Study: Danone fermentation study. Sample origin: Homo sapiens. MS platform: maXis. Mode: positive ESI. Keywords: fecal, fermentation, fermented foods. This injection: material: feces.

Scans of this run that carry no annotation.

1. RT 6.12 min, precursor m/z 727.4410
727.4363 100
725.4610 38
724.9592 46
716.9482 3
716.4463 5
291.2311 4
247.2062 5
243.1515 3
221.1390 4
199.1272 2
177.1122 9
133.0854 9
89.0600 8
87.0443 2

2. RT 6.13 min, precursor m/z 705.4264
705.4227 100
703.4461 25
702.9454 36
695.4385 2
694.9337 4
694.4331 4
495.2545 2
365.1343 9
291.2324 4
247.2070 3
221.1393 4
177.1126 5
133.0854 8
89.0593 7

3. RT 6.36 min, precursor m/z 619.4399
619.4391 100
617.8701 1
617.4240 15
617.1780 2
616.4809 2
616.3564 1
323.2527 4
321.2349 3
320.2287 6
319.2244 24
243.1382 1
149.0593 2
133.0832 2
89.0595 2

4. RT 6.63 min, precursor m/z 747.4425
447.2402 5
446.2373 21
445.2327 100
389.1707 6
333.1073 3
315.0975 4
259.0344 3
179.0685 4

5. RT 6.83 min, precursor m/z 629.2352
629.2369 100
507.1983 5
427.3562 3
410.1252 6
409.1292 12
338.1146 4
337.1058 11
325.1967 8
312.2537 3
287.0842 4
262.1176 4
261.1064 14
133.0850 5
89.0613 3

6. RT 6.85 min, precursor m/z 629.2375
629.2352 100
612.4561 2
611.4687 5
507.1934 9
410.1294 3
409.1274 15
338.1124 7
337.1033 4
329.3000 2
325.2007 8
262.1109 2
261.1082 15
163.0783 3
133.0877 2

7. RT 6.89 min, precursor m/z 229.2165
229.2179 100
213.1128 6
213.0388 8
207.0513 7
192.1491 5
153.1302 5
145.1231 8
139.1120 7
117.0904 6
109.0950 6
103.0716 12
85.1045 7

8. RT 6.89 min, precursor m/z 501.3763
501.3767 100
499.3747 34
498.3406 2
395.2347 3
350.1871 1
195.1171 1
175.1339 2
166.0636 1
165.1602 1
137.0066 1
114.0878 1
98.9794 1
89.0599 2
81.0670 1

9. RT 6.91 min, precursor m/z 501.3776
501.3768 100
499.3733 20
499.3048 2
496.4211 2
473.2548 1
428.1958 2
357.9430 2
325.1940 2
310.1418 2
265.1132 1
177.1099 2
149.0630 2
123.0462 1
107.0544 2

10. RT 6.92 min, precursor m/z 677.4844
677.4810 100
675.4575 2
675.4143 2
674.5222 1
674.4422 1
397.3499 2
366.1383 13
365.1344 46
365.0441 1
338.1079 4
337.1056 29
279.2307 1
265.1596 1
227.1389 1

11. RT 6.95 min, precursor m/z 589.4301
589.4306 100
587.4070 4
586.4732 3
479.5383 1
430.3802 1
412.3652 1
411.3602 3
411.2909 1
335.1921 1
331.3124 1
319.2364 1
311.2961 1
258.8130 1
226.2282 1

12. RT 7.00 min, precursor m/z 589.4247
589.4293 100
587.8495 2
587.4106 3
587.3705 2
587.1130 2
586.4857 2
586.4489 1
493.2318 2
411.3654 3
410.3478 5
409.3488 20
337.1050 2
135.1191 2
83.0806 1

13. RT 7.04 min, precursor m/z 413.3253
413.3243 100
411.3618 23
411.3031 5
397.3594 2
396.3546 1
377.2992 2
177.1671 1
149.1342 2
149.0573 2
147.0810 2
135.1185 1
105.0715 1
97.0977 1
81.0713 1

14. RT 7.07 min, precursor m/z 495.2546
495.2568 100
493.3550 11
493.3143 7
493.1804 5
479.3916 7
475.3869 6
439.1979 22
383.1396 10
363.1722 6
296.8820 5
229.0600 5
155.0104 5
133.1049 5
133.0877 5

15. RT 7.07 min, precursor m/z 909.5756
909.5744 100
907.6445 5
907.5588 9
907.4988 7
905.6313 10
905.5612 12
905.5148 5
863.5588 7
591.3611 5
440.2130 6
191.1117 5
184.0830 5
136.9214 5
87.0463 9

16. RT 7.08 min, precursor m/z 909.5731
909.5787 100
907.5447 19
906.6174 11
906.5242 6
905.5578 16
905.5035 6
864.5734 9
762.6862 6
598.3698 6
495.3409 6
358.1434 7
337.0979 7
325.1993 7
279.1831 6

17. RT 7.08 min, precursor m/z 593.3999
593.3989 88
591.4344 36
591.3851 28
591.3192 19
590.4348 100
590.3382 12
589.4327 17
573.4174 11
430.4007 11
429.3816 10
415.3613 10
412.3644 23
411.3603 53
393.3528 33

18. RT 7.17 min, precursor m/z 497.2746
497.2738 100
495.5680 7
495.3320 18
495.2570 39
495.2069 6
495.1713 3
494.5620 8
483.3690 5
479.3930 4
443.2186 2
442.2075 4
441.2112 14
439.1919 3
385.1476 6

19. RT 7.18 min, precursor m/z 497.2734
497.2727 100
495.5701 3
495.3272 7
495.2581 11
494.5697 6
442.2132 3
441.2137 10
411.3664 2
393.1969 2
385.1401 4
375.2222 1
365.1827 2
283.1723 2
252.7838 1

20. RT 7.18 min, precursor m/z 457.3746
455.3525 84
440.3623 40
439.3592 79
422.3448 21
421.3474 100
338.1160 14
233.1865 15
217.1590 14
189.1678 14
187.1113 17
175.1500 31
125.0970 11
121.1014 17
93.0715 14

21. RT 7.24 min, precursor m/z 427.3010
427.3051 100
425.2982 9
425.2415 4
316.2753 3
300.6910 4
271.2348 4
271.2087 3
259.2067 3
255.2192 3
203.1704 4
173.9984 3
171.1163 3
144.0889 4
121.1047 4

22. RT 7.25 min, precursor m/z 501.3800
501.3761 100
499.3753 52
499.3163 6
499.2724 8
498.8346 4
498.3696 4
498.2771 26
442.2200 6
417.2778 5
319.2962 3
271.9641 3
188.2009 3
183.0283 3
151.1133 4

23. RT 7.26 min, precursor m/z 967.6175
967.6223 100
964.6278 6
964.5469 5
963.6698 13
921.6167 17
861.4356 4
618.3498 4
615.4215 9
418.3751 4
333.8409 5
223.0809 5
149.0644 4
91.0564 6
87.0472 12

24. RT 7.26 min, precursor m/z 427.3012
427.3001 46
425.4042 3
425.2879 100
376.2257 2
343.1053 2
341.3191 3
293.2975 2
272.2103 3
232.2154 2
229.1569 2
227.1800 4
163.1117 2
95.0814 3
81.0680 2

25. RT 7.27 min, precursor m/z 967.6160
967.6246 100
965.6260 8
965.4971 5
964.0455 5
963.6823 10
963.4526 6
922.5929 6
921.6085 7
863.5437 6
825.2043 6
603.3105 6
499.3726 6
243.1428 6
87.0447 10

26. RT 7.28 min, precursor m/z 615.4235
615.4317 100
613.7189 10
613.4738 13
613.4043 24
612.4648 20
583.4022 7
414.4053 12
401.2560 8
381.2743 9
247.1856 8
203.0530 11
142.9436 8
89.0584 11
87.0475 8

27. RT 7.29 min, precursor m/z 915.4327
789.9867 3
603.3143 6
602.3160 34
601.3135 100
545.2490 5
527.2433 3
499.2428 3
471.1787 4
443.1851 2
316.0965 2
315.0967 11
259.0364 6
179.0668 5

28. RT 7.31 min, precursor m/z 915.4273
603.3138 6
602.3157 33
601.3109 100
545.2419 3
527.2416 5
499.2417 4
471.1729 3
315.0959 11
259.0354 5
179.0680 3

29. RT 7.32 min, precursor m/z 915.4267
603.3215 6
602.3151 29
601.3108 100
545.2526 3
527.2340 3
499.2470 3
471.1727 3
316.1040 2
315.0962 12
259.0336 6
179.0681 4

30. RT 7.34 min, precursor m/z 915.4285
603.3196 6
602.3145 34
601.3129 100
545.2509 6
527.2389 4
499.2435 3
315.0967 10
259.0353 3
179.0688 4

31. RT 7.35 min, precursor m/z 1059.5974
603.3198 9
602.3152 26
601.3130 100
545.2502 5
527.2356 4
499.2437 3
315.0979 11
259.0341 3

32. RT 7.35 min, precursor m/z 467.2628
467.2626 100
465.3186 12
402.3770 11
324.2303 10
293.2215 15
265.1258 12
256.2173 12
239.1512 10
201.1688 10
188.1264 13
182.0173 13
151.1494 10
123.1106 10
81.0695 10

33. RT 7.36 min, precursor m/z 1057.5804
1055.7194 4
1053.6989 8
603.3273 7
602.3186 21
601.3116 100
545.2516 3
527.2337 6
501.2554 3
499.2751 3
499.2386 4
385.0550 3
381.1971 3
315.0980 16
259.0328 4

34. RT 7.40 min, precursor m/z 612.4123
612.4177 100
610.4344 11
610.3770 6
609.9342 18
609.4251 6
609.3564 8
608.8650 9
601.9387 6
562.9069 6
430.3742 7
317.1766 8
244.1704 8
215.1496 9
117.0928 7

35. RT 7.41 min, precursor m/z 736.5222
736.5266 10
734.4747 12
733.5085 12
733.4636 15
733.4122 10
575.4631 42
574.4693 100
557.4457 20
556.4626 62
338.1035 13
267.1748 11
172.0951 10
137.0613 13
136.0753 10

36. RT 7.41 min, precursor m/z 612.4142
612.4154 100
610.8787 8
610.4377 9
608.8763 10
595.3074 6
349.1805 6
321.2406 6
295.2307 6
244.1876 6
180.9958 9
175.1289 6
117.0887 11
95.0857 7
87.0449 7

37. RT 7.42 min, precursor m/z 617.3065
617.3080 100
615.4469 7
615.3859 3
615.3530 2
614.4172 11
613.9244 4
613.4363 2
599.4581 3
561.2499 4
339.2594 3
315.0983 5
269.1352 4
259.0420 3
179.0717 4

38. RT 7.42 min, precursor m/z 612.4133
612.4157 100
609.4885 5
609.3909 6
453.3081 4
447.2866 5
315.0976 7
273.1888 5
269.1248 5
259.0322 6
215.1366 5
186.1275 5
180.9874 4
157.1282 4
117.0931 4

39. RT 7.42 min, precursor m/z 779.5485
779.5508 100
777.5626 7
777.4166 9
777.2825 7
776.5615 10
776.4728 24
775.6071 12
775.4680 8
578.5119 5
541.2764 6
273.1474 6
137.1359 6
133.0851 6
89.0610 9

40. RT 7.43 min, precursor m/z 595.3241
595.3288 24
593.4474 21
593.4034 20
593.2706 100
579.3313 19
539.2621 22
409.1205 28
310.3113 18
278.9853 19
180.9891 39
162.9740 30
152.9920 30
134.9830 17
99.0097 22

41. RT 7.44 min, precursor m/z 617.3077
617.3040 100
615.5734 5
615.4248 15
614.4245 7
614.3491 5
613.9196 10
561.2424 5
543.2363 6
401.3087 5
365.1317 5
331.0652 5
317.1778 9
269.1352 11
215.1771 4

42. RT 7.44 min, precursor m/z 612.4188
612.4179 100
610.4453 6
610.3358 7
609.4072 9
609.3675 15
601.9216 8
595.3330 10
317.1741 6
215.1441 7
186.1216 10
175.1364 6
117.0919 11
99.0801 9
85.0670 8

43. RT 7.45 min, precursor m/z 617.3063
617.3057 100
615.4221 11
614.4195 9
602.6450 5
599.4279 5
487.1654 5
463.2488 5
401.2885 11
337.0964 6
317.1721 7
315.1006 23
269.1341 9
195.0652 5
179.0722 7

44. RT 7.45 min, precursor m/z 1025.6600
1025.6591 100
1022.7097 12
1021.7101 26
1021.6346 6
980.6626 12
979.6998 11
979.6493 11
705.0486 5
551.4628 6
549.3152 6
537.3115 7
467.1989 6
429.2755 5
184.0403 5

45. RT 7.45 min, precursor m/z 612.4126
612.4154 100
610.3333 8
609.8541 10
609.3326 10
608.8643 11
595.3202 9
417.9838 8
302.2142 7
283.2669 7
273.1851 9
186.1217 15
180.9962 10
175.1349 11
117.0866 8

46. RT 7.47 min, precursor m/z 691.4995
691.4957 100
689.4880 5
689.4502 5
689.3592 5
688.4800 4
628.4793 3
387.2709 3
376.2678 3
314.2650 3
309.2751 3
224.0972 3
101.0702 4
97.1029 4
95.0522 3

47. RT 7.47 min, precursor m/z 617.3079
617.3034 100
615.4713 7
615.4214 13
561.2498 11
401.2879 10
389.1725 9
365.1341 9
318.1740 7
317.1756 8
315.0973 27
269.1370 13
259.0425 7
163.0778 7
101.0713 6

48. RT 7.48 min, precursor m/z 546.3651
455.2602 49
451.2606 13
382.1953 30
381.1919 75
325.1287 41
307.1135 12
297.1450 13
269.0661 33
251.0540 100
223.0629 45
205.0480 14
179.0731 22
178.0584 12
177.0567 43

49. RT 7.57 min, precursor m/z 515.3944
515.3934 100
513.3560 15
497.3697 2
495.3392 2
438.3060 2
334.1788 2
333.2077 4
267.1754 3
256.2635 2
255.1236 2
163.0729 2
140.0688 2
124.9998 4
119.0813 2

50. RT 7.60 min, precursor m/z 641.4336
641.4374 100
639.4633 7
638.9512 5
638.4659 3
638.3910 5
633.6241 3
338.1052 7
337.1035 8
326.2016 5
325.2002 12
302.7035 3
175.1292 5
157.1210 3
117.0924 11

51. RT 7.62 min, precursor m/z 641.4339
641.4348 100
639.4116 10
638.9629 8
638.3566 4
540.3176 4
338.0977 4
337.1065 10
325.1990 17
325.1588 5
244.1741 6
233.1727 4
186.1217 6
186.1014 4
117.0925 14

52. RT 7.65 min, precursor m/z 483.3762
483.3805 100
481.5564 6
481.4842 2
481.3564 42
481.2371 3
480.5423 2
480.3294 3
467.3853 3
467.3582 2
439.3305 2
311.3174 2
231.1518 2
125.0996 2
99.0450 2

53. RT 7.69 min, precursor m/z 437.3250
437.3216 100
435.2858 8
423.3546 11
351.2382 7
312.2785 9
249.0064 8
203.1850 7
201.1693 7
190.1218 7
189.1587 9
187.1463 6
175.1450 6
153.0887 6
139.1034 7

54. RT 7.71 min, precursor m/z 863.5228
863.5244 100
861.6023 4
861.5703 3
861.5102 4
860.5528 4
859.5948 5
552.3221 28
551.3214 70
551.2595 7
533.3575 3
523.3596 10
495.2674 3
365.1375 5
337.1064 8

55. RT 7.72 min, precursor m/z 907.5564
907.5504 100
905.5886 3
904.5992 3
903.5295 4
717.1630 3
591.2853 3
551.3258 3
489.3329 3
367.2462 2
349.1130 2
337.1010 4
308.1896 3
167.8022 3
117.0968 3

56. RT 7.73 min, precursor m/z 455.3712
455.3687 100
453.5128 12
453.3742 11
453.2672 9
309.2888 9
259.1803 9
230.0264 8
186.8716 10
156.1105 11
135.1176 12
124.1216 11
123.1160 9
121.0979 9
99.1177 10

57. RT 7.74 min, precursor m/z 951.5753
951.5754 100
947.5949 4
621.3499 3
588.1510 2
531.3239 2
503.2444 3
495.3580 6
483.3776 3
455.3782 2
445.3236 4
411.2990 2
357.2629 2
243.7522 3
149.0605 2

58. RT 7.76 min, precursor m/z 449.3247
449.3261 100
447.2897 13
433.3494 4
415.3563 4
411.3745 5
406.3016 5
352.2526 4
339.3322 6
283.3214 5
213.1392 4
147.1194 5
143.0677 4
121.1004 4
95.0913 5

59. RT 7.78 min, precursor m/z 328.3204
328.3244 100
326.3805 16
326.2058 37
313.9150 7
299.3103 7
277.2824 6
275.2429 6
265.2624 9
196.2105 7
185.0793 7
177.1632 8
149.0624 9
85.0623 5
83.0808 8

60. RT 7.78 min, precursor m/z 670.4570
670.4565 100
668.5044 17
667.9851 15
667.5049 23
667.4410 11
663.9236 5
659.4737 4
653.4748 6
365.1384 6
325.1972 9
215.1415 5
186.1221 8
175.1299 5
117.0926 16

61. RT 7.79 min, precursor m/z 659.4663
659.4584 17
657.4692 24
563.3892 22
455.3174 18
291.2218 18
273.1878 35
233.1762 35
215.1476 32
186.1236 100
175.1302 31
157.1200 17
118.0966 16
117.0914 83
117.0736 17

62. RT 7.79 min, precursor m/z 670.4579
670.4574 100
668.5240 8
668.4756 12
668.3601 6
667.9791 12
667.5147 17
667.4136 4
365.1257 7
325.1928 6
302.2079 6
215.1470 6
186.1280 4
175.1311 5
117.0937 8

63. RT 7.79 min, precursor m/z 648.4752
645.4752 5
645.3793 6
483.7706 3
425.3145 3
338.1127 13
337.1039 100
262.1954 3
247.1376 3
233.1753 8
176.1369 3
175.1318 12
146.1138 9
118.0947 5
117.0905 22

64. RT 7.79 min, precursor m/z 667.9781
667.9796 41
666.4476 32
665.4968 18
665.4370 100
402.3041 13
389.2689 12
365.1367 18
325.1963 12
313.2350 16
291.2118 13
273.1832 13
233.1804 18
157.1274 13
117.0856 26

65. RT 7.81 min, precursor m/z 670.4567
670.4568 100
668.5220 8
668.4786 6
668.4174 3
668.0013 5
667.5090 13
667.4570 3
667.3898 4
365.1415 7
326.1651 3
325.1979 5
175.1361 3
117.0920 9
81.0315 3

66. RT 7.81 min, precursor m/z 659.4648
657.4106 17
561.3596 18
447.2893 26
411.2504 16
331.2051 17
275.0291 16
273.1895 40
244.1656 21
233.1755 32
215.1486 61
186.1240 37
175.1320 70
117.0906 100
87.0489 17

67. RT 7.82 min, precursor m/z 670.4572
670.4562 100
668.5079 9
668.4539 8
667.9750 5
667.5073 13
667.4410 7
667.3856 3
365.1342 7
331.2158 5
325.1989 6
255.1573 3
227.1211 3
175.1289 8
117.0920 12

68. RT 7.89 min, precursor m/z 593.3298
593.3293 100
591.4125 10
591.3668 12
539.2845 12
537.2727 15
512.3835 6
499.2929 6
483.2211 8
425.3364 7
411.2940 6
349.2849 6
297.2339 6
195.1061 7
81.0715 8

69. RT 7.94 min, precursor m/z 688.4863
686.4911 86
685.4646 44
531.3876 59
528.4576 41
479.2654 69
459.2100 37
277.1684 36
227.1341 42
215.1499 38
186.1307 45
159.1386 36
117.0919 100
115.0734 43
99.0802 54

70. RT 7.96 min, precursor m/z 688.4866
688.4954 49
685.4999 17
497.2815 17
480.2689 22
479.2684 25
273.1858 20
244.1695 29
233.1771 35
215.1372 31
186.1233 33
175.1330 21
159.1377 15
151.0026 16
117.0901 100

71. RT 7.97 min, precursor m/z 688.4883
688.4951 18
685.4819 15
633.3066 18
497.2661 20
487.3154 15
423.1964 14
261.1065 21
233.1793 15
215.1469 24
175.1353 40
117.0907 100
115.0761 14
101.0985 15
81.0307 17

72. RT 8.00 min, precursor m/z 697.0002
696.9951 100
695.4817 23
693.4808 28
563.3677 30
522.5256 33
407.2847 23
337.1086 30
233.1760 33
215.1449 33
186.1232 36
175.1315 42
117.0925 100
101.0982 32
87.0419 26

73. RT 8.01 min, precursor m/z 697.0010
697.0052 100
688.9711 26
688.4850 40
505.3350 29
389.2603 31
302.2072 26
273.1876 35
244.1669 62
233.1713 31
227.1287 29
215.1455 60
186.1232 51
175.1342 30
117.0888 46

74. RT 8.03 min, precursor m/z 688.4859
688.4897 36
447.2943 28
389.2506 31
302.2005 24
274.1940 26
273.1849 34
244.1675 66
233.1751 27
215.1467 62
186.1237 68
175.1313 39
117.0907 100
101.0978 28
81.0302 49

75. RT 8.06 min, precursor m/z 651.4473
651.4485 46
649.5060 4
649.4266 14
635.4777 4
505.3496 4
369.2653 5
339.1144 5
338.1048 25
337.1043 100
337.0574 4
337.0279 4
312.2986 4
311.2911 6
95.0851 4

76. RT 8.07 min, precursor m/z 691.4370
691.4427 100
689.5093 14
689.4506 15
688.4172 17
621.4113 15
505.3365 18
447.3048 14
435.2050 19
302.2095 10
273.1854 10
244.1687 21
117.0923 15
115.0728 12
99.0824 10

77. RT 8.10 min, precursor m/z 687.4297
687.4247 100
685.4280 14
654.4697 9
653.4675 17
505.3532 8
483.3707 16
415.2260 17
398.2225 12
397.2135 14
233.1763 14
227.1310 25
214.1354 9
189.1240 8
115.0751 25

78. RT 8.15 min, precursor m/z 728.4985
728.4971 100
726.5286 10
726.0286 12
725.6139 4
725.4751 5
463.2659 3
302.2104 8
273.1943 4
233.1755 9
186.1189 9
175.1341 7
117.0921 12
115.0768 4
108.0855 4

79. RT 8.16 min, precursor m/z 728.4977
728.4994 100
726.5165 16
726.0214 23
725.5238 5
725.4163 4
724.4712 4
717.5096 6
298.3119 4
244.1640 4
233.1738 11
215.1454 6
186.1262 4
175.1320 12
117.0905 13

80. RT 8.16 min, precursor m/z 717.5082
715.4807 21
505.3272 22
417.2359 26
389.2467 35
299.7370 20
291.2148 25
234.1803 20
233.1729 31
215.1456 20
186.1235 29
175.1328 67
117.0900 100
99.0797 24
81.0315 29

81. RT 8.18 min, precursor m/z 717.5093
717.5003 37
505.3388 21
447.2968 24
389.2493 22
302.2023 19
273.1880 61
244.1678 39
233.1777 26
215.1460 54
186.1236 39
175.1324 100
117.0898 94
101.0972 31
81.0312 20

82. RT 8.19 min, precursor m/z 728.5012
728.4987 100
726.5308 7
726.0214 13
725.4788 3
724.9673 2
505.3304 2
389.2511 3
302.2100 3
244.1688 3
233.1720 3
197.1142 2
186.1247 8
175.1327 6
117.0923 11

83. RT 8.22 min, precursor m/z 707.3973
707.4004 100
705.4945 11
407.3013 8
365.1387 35
262.1930 10
233.1741 28
204.1532 13
175.1320 19
166.1294 9
117.0914 21
115.0733 9
101.0973 7
99.0798 15
87.0423 11

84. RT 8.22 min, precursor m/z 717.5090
505.3323 31
447.2904 31
389.2516 41
273.1867 55
244.1639 50
233.1744 55
215.1434 64
186.1249 55
175.1331 50
157.1201 36
117.0904 100
115.0751 28
101.0975 30
81.0299 36

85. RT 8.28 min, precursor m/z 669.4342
669.4312 100
667.4517 23
666.9506 36
666.4728 6
666.4252 8
599.4274 7
365.1434 15
325.1977 9
311.2892 6
229.1460 6
200.1207 10
171.0956 5
87.0451 21
81.0317 8

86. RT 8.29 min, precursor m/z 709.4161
709.4145 100
707.4678 11
707.4001 37
653.3525 6
651.3309 3
579.2831 2
577.2503 3
505.2778 3
366.1392 4
365.1352 11
338.1078 2
337.0990 12
233.1777 5
175.1326 6

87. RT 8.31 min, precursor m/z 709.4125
709.4151 100
707.4731 13
707.4009 40
706.5602 2
654.3593 2
653.3525 8
580.2864 2
579.2791 3
552.2867 2
366.1382 3
365.1360 7
337.1056 4
233.1787 3
211.0935 2

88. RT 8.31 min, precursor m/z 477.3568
477.3549 100
475.3340 6
474.3202 8
463.3860 3
418.2659 12
362.1980 19
361.1824 4
337.1083 3
307.1333 5
306.1410 9
251.0720 3
250.0705 4
249.0691 15
153.0790 3

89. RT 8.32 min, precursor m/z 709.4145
709.4131 100
707.4722 8
707.3958 36
706.4518 1
654.3474 2
653.3503 6
651.3338 3
505.2845 2
366.1358 3
365.1330 12
337.1009 2
297.0206 2
227.1196 2
117.0931 3

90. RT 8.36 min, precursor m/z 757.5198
757.5223 100
755.5453 17
755.0449 15
754.5308 2
747.0212 2
563.3821 2
447.2983 2
365.1400 4
273.1859 2
244.1643 3
215.1440 2
186.1276 2
175.1340 4
117.0916 5

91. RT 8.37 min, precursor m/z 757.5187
757.5197 100
755.5411 10
755.0452 17
621.4271 2
505.3313 2
448.2979 2
447.2891 2
389.2552 2
365.1327 2
282.1953 2
244.1682 2
186.1252 2
175.1314 5
117.0920 5
